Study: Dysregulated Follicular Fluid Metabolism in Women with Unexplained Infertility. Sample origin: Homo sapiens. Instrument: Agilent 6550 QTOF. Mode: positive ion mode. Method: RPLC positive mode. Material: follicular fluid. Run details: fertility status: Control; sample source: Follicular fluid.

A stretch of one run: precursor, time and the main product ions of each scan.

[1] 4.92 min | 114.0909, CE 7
113.9646 1
114.0907 100

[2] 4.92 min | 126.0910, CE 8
109.0635 2
126.0909 100

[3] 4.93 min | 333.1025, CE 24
100.0767 2
107.0857 1
111.0434 1
118.0846 1
123.1132 1
124.1105 2
127.0824 1
130.0610 1
171.0610 1
172.0546 2
176.0204 1
199.0665 2
204.0426 2
219.0694 2
230.0446 61
231.0510 3
239.0733 2
241.1575 2
243.0490 2
316.1922 2
333.1024 100

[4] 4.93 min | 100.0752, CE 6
100.0398 1
100.0751 100

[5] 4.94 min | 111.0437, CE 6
110.0587 1
111.0436 100
111.0796 7

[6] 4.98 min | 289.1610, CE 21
109.0998 1
111.0812 1
111.1060 1
118.9411 2
123.0788 1
123.1133 1
123.9959 1
125.0685 1
125.1216 2
150.0536 1
157.1046 1
158.1019 1
159.0879 1
161.0933 2
161.1330 1
186.0052 2
189.1035 1
191.1062 1
199.1028 1
201.1078 1
212.1554 1
217.1198 1
228.2298 1
229.1205 1
230.1172 1
253.1551 2
270.2418 2
273.1581 1
289.1608 100

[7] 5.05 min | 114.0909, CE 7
112.9676 2
112.9974 2
113.1046 2
113.9618 4
114.0629 1
114.0910 100

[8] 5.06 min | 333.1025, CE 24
109.0998 1
113.0568 2
128.1053 2
133.0998 2
172.0546 2
173.8637 1
183.0270 1
210.0401 2
216.9408 2
229.1008 2
230.0441 55
231.0483 5
243.0526 2
317.0650 2
333.1021 100

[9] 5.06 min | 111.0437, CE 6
110.0586 2
110.0953 4
111.0433 100
111.0793 10

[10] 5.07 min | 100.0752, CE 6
100.0384 2
100.0747 100

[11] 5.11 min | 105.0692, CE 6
104.0601 8
105.0343 7
105.0691 100

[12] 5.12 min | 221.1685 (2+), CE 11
100.9317 4
101.0231 5
102.0906 100
105.0705 11
116.9070 7
116.9935 9
117.9930 5
123.1157 66
128.1049 6
129.9717 5
133.0998 6
137.0563 5
138.9613 4
140.1422 8
146.1071 4
149.0223 6
149.0793 5
153.0513 9
158.0008 4
163.0751 3
164.9797 3
177.1260 10
179.1152 3
179.9290 4
203.0679 4
205.1557 4
221.1684 80
223.0623 4
223.1298 12
223.1665 9
258.1682 70
259.1718 15
302.1933 13
303.1987 3
380.2796 9
424.2939 5

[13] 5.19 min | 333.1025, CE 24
145.0234 1
159.1170 1
162.0095 1
182.1486 1
216.0296 2
230.0453 50
231.0555 2
239.0740 1
333.1023 100

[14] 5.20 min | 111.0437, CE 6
110.0075 1
110.0696 2
110.1048 1
111.0440 100
111.0797 3
111.1134 2

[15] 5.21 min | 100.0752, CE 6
100.0745 100

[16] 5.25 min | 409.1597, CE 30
123.0900 8
130.0556 5
168.0177 14
199.1514 3
200.1114 3
206.1219 4
235.1102 2
237.7662 9
241.0966 9
247.0386 5
289.0977 13
289.1746 6
295.1990 7
310.1574 8
349.1838 22
350.1841 9
365.0887 7
389.0919 5
407.1768 4
409.1570 100

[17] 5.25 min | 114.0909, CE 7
112.9676 1
113.0230 1
113.1088 3
113.9626 31
114.0643 2
114.0907 100
114.1328 1

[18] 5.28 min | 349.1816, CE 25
109.0643 1
109.1000 1
113.0599 1
121.0636 1
128.0696 1
135.1127 1
141.0210 1
160.9871 1
186.0556 1
198.1207 1
203.1451 1
218.1732 1
249.9859 1
274.0913 1
292.0660 1
347.1631 1
349.1814 100

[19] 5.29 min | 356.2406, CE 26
101.0554 10
113.9729 11
114.0883 8
118.0578 10
119.0703 10
119.0835 36
121.0814 13
131.0825 13
132.9713 15
135.0799 20
137.0583 15
140.0794 33
141.0706 12
142.1152 20
148.1181 10
159.0356 13
165.0491 9
181.1201 14
188.9934 11
199.0534 12
209.1148 100
210.1211 12
215.0569 14
229.0853 15
236.9506 16
237.1121 76
238.1151 12
239.7659 14
243.1013 29
245.0438 8
261.0233 29
273.1868 16
274.1489 8
293.1687 14
297.1110 16
343.1481 10

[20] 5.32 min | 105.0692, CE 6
103.0533 2
105.0692 100

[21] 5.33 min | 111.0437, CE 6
111.0438 100
111.0785 7
111.1137 1

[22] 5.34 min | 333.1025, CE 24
115.0390 1
115.0724 1
144.1019 1
146.0458 1
163.0358 1
165.0922 1
173.0839 1
176.0197 2
183.0278 1
191.0434 1
196.1701 1
199.0634 1
202.0274 1
211.0457 2
217.0531 1
225.0630 1
230.0448 35
231.0515 2
232.1154 1
239.0675 1
244.0526 1
255.1553 1
315.1707 1
317.0711 1
333.1022 100

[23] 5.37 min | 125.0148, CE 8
100.9952 1
125.0148 100

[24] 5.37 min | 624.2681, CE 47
125.0145 100
129.0693 5
141.0088 6
143.0839 4
151.0314 3
152.0235 9
163.0294 11
165.0110 2
165.0428 4
179.0606 87
180.0669 3
189.0459 5
191.0594 3
207.0550 53
220.0872 50
238.0979 93

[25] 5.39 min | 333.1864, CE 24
132.9672 2
153.0326 2
154.0404 2
167.0143 2
171.0464 2
172.0591 1
175.1458 1
193.0752 2
211.0510 1
227.8407 1
230.0448 61
231.0486 4
250.1530 1
277.0513 2
280.0505 1
333.1857 100

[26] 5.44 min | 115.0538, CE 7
113.0379 2
115.0538 100

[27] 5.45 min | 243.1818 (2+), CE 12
102.0906 100
103.0945 4
123.1162 27
124.1199 3
127.0117 2
128.1071 3
135.0428 4
211.0584 5
224.0910 2
243.1822 36
302.1940 29
303.1964 3
424.3007 6

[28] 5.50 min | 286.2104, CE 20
127.1099 4
132.9028 2
133.0640 3
143.0464 2
144.0988 8
145.0646 5
159.0795 13
173.0949 13
174.0929 2
175.1103 14
176.1163 6
189.1232 3
201.1251 4
216.1363 19
218.1528 100
219.1565 5
227.1265 6
243.1739 3

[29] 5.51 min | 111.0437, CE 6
110.0199 1
110.0659 2
111.0437 100
111.0814 4

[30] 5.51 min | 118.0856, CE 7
116.0565 4
118.0856 100
